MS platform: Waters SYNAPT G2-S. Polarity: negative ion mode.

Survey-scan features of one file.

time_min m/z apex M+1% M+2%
0.56 272.956 1.4e5 - -
0.56 158.977 3.8e4 14 -
0.56 114.988 8.8e3 - -
0.59 164.933 2.3e4 - -
0.59 120.944 5.5e3 - -
0.60 238.877 9.5e3 - -
0.62 251.049 6.1e3 - -
0.62 307.147 5.5e3 - -
0.64 195.049 6.7e4 - -
0.64 124.006 2.1e4 - -
0.67 149.044 1.1e5 - -
0.67 179.055 4.0e4 5 -
0.67 157.036 1.6e4 - -
0.67 131.034 7.5e3 - -
0.67 161.044 6.5e3 - -
0.69 133.013 3.8e4 - -
0.69 377.080 2.7e4 13 31
0.69 341.105 2.4e4 14 -
0.69 115.003 1.9e4 - -
0.69 155.045 6.5e3 - -
0.69 154.997 6.4e3 9 -
0.71 166.017 1.9e5 3 3
0.72 196.027 2.3e4 - -
0.72 145.013 2.1e4 - -
0.72 271.987 1.0e4 - -
0.72 101.024 7.6e3 - -
0.74 224.021 1.2e4 - -
0.77 191.018 1.9e6 5 1
0.77 111.008 1.0e6 3 -
0.77 173.008 7.4e4 5 -
0.77 405.022 1.7e4 - -
0.77 420.996 1.4e4 8 -
0.77 130.997 1.0e4 5 -
0.77 383.041 5.3e3 17 -
0.79 254.979 1.4e5 - -
0.79 175.023 2.9e4 - -
0.79 256.975 4.9e3 - -
0.82 129.018 6.4e4 4 1
0.82 147.029 4.2e4 5 -
0.82 467.083 1.5e4 19 9
0.84 217.033 1.1e4 9 -
0.84 424.042 8.3e3 15 13
0.84 199.023 6.2e3 - -
0.84 155.034 5.6e3 - -
0.84 257.111 5.2e3 - -
0.85 243.059 8.8e4 9 -
0.85 153.029 4.1e4 - -
0.85 183.039 5.7e3 - -
0.85 173.055 5.0e3 - -
0.87 245.075 5.5e3 - -
0.87 128.034 5.4e3 - -
0.89 167.019 2.0e5 - -
0.89 177.039 1.6e4 - -
0.89 124.014 1.2e4 - -
0.89 204.049 5.9e3 - -
0.89 369.098 4.9e3 19 -
0.91 203.995 3.4e4 7 -
0.91 293.030 2.4e4 - -
0.92 249.004 1.7e4 - -
0.92 188.054 1.4e4 - -
0.92 205.033 1.3e4 - -
0.95 173.007 4.6e4 6 -
0.95 129.018 4.5e4 6 -
0.95 204.979 1.8e4 7 6
0.95 358.022 4.6e3 - -
0.97 351.052 7.2e3 13 -
0.99 191.018 2.0e5 5 1
0.99 111.008 1.0e5 4 1
0.99 405.022 5.4e3 - -
1.00 159.028 7.3e4 6 1
1.00 115.039 2.8e4 6 -
1.02 188.055 3.7e4 7 -
1.02 249.005 2.3e4 9 -
1.02 344.036 1.2e4 13 -
1.02 128.034 1.2e4 - -
1.02 220.974 7.8e3 - -
1.02 170.044 6.9e3 - -
1.02 144.065 4.8e3 - -
1.04 205.033 3.2e4 8 -
1.04 125.023 1.5e4 6 -
1.04 285.058 8.2e3 7 -
1.04 187.023 5.7e3 - -
1.05 359.094 1.2e4 15 -
1.07 222.989 1.6e5 - -
1.07 330.078 1.1e4 16 -
1.09 260.021 9.9e4 8 -
1.09 157.013 3.5e4 6 -
1.09 175.023 2.2e4 5 -
1.11 269.122 8.0e4 10 -
1.11 147.029 3.7e4 - -
1.11 317.047 7.8e3 - -
1.11 319.062 4.8e3 - -
1.13 245.112 8.7e3 - -
1.13 174.075 5.9e3 - -
1.13 481.063 5.4e3 - -
1.13 142.050 4.7e3 6 -
1.15 263.020 5.3e4 8 -
1.15 250.055 8.0e3 - -
1.17 159.028 1.0e4 9 -
1.17 302.085 5.2e3 - -
1.17 524.104 5.1e3 - -
1.19 381.008 6.1e4 11 1
1.19 301.053 9.8e3 13 -
1.20 244.996 7.6e4 4 1
1.20 192.979 2.2e4 - -
1.20 440.077 1.0e4 17 -
1.20 245.112 9.6e3 13 -
1.20 125.023 7.0e3 - -
1.22 205.033 9.7e3 8 -
1.22 289.053 5.1e3 - -
1.22 319.063 4.6e3 - -
1.24 265.116 1.2e5 10 -
1.24 565.071 2.4e4 25 12
1.24 308.077 5.4e3 15 -
1.25 218.995 2.4e4 7 4
1.25 227.065 1.1e4 - -
1.25 336.905 5.2e3 9 17
1.25 165.021 4.6e3 - -
1.25 320.932 4.6e3 13 11
1.27 279.992 1.9e5 - -
1.27 161.044 1.1e5 4 1
1.27 324.068 3.1e4 - -
1.27 200.000 1.6e4 - -
1.27 143.034 1.5e4 5 -
1.27 263.074 6.3e3 10 -
1.29 424.031 9.6e4 12 -
1.29 344.036 5.6e3 - -
1.29 258.989 4.9e3 - -
1.32 173.008 9.1e3 8 -
1.32 129.019 6.2e3 6 -
1.33 328.042 2.2e4 10 -
1.33 267.071 5.6e3 - -
1.35 204.980 5.8e5 5 3
1.35 125.024 4.9e4 7 -
1.35 432.946 5.0e3 - -
1.37 188.001 7.8e4 6 -
1.39 319.064 4.9e4 10 2
1.39 234.990 1.0e4 8 -
1.40 358.074 8.0e3 19 -
1.42 215.102 5.1e4 9 -
1.42 395.024 3.3e4 13 6
1.42 413.103 7.7e3 16 -
1.42 173.092 6.4e3 - -
1.44 182.045 1.8e4 - -
1.44 138.055 1.0e4 - -
1.44 200.091 5.4e3 - -
1.44 263.021 4.8e3 - -
1.45 216.086 6.8e3 11 -
1.47 194.048 8.6e3 13 4
1.47 174.076 7.1e3 - -
1.47 188.001 5.3e3 - -
1.50 463.103 5.6e4 15 3
1.50 204.980 4.0e4 6 3
1.50 237.089 8.8e3 - -
1.50 125.023 4.7e3 - -
1.52 258.989 1.8e5 7 3
1.52 230.112 2.2e4 - -
1.52 276.999 1.6e4 6 4
1.52 329.084 9.5e3 - -
1.52 187.006 7.6e3 - -
1.52 296.944 7.5e3 8 14
1.52 187.107 7.3e3 - -
1.52 215.000 6.4e3 11 10
1.52 280.971 6.4e3 10 8
1.52 289.053 6.3e3 - -
1.53 142.050 1.0e4 6 -
1.53 203.995 4.8e3 8 -
1.55 191.018 6.3e3 - -
1.55 297.116 4.7e3 - -
1.57 218.995 7.3e4 7 4
1.57 238.019 7.0e3 7 11
1.57 162.022 5.3e3 - -
1.59 338.087 6.9e3 - -
1.59 315.069 6.0e3 - -
1.60 325.104 1.8e4 - -
1.60 211.036 1.3e4 - -
1.60 142.050 8.0e3 - -
1.60 203.074 7.9e3 - -
1.60 246.989 7.8e3 - -
1.60 252.052 6.4e3 - -
1.60 160.060 5.9e3 - -
1.62 283.066 8.1e4 - -
1.62 204.979 4.6e4 7 4
1.62 151.025 1.1e4 - -
1.62 336.069 1.0e4 - -
1.62 263.020 5.8e3 - -
1.64 218.995 7.3e4 6 3
1.64 147.065 2.0e4 - -
1.64 417.109 1.6e4 - -
1.64 270.107 8.7e3 - -
1.64 139.039 6.1e3 - -
1.64 288.117 5.7e3 - -
1.64 253.081 5.5e3 - -
1.65 111.008 1.3e4 - -
1.65 205.034 1.2e4 - -
1.65 264.052 9.6e3 - -
1.65 303.116 5.2e3 - -
1.68 301.053 9.3e5 - -
1.68 381.008 1.7e5 - -
1.68 215.102 3.2e4 - -
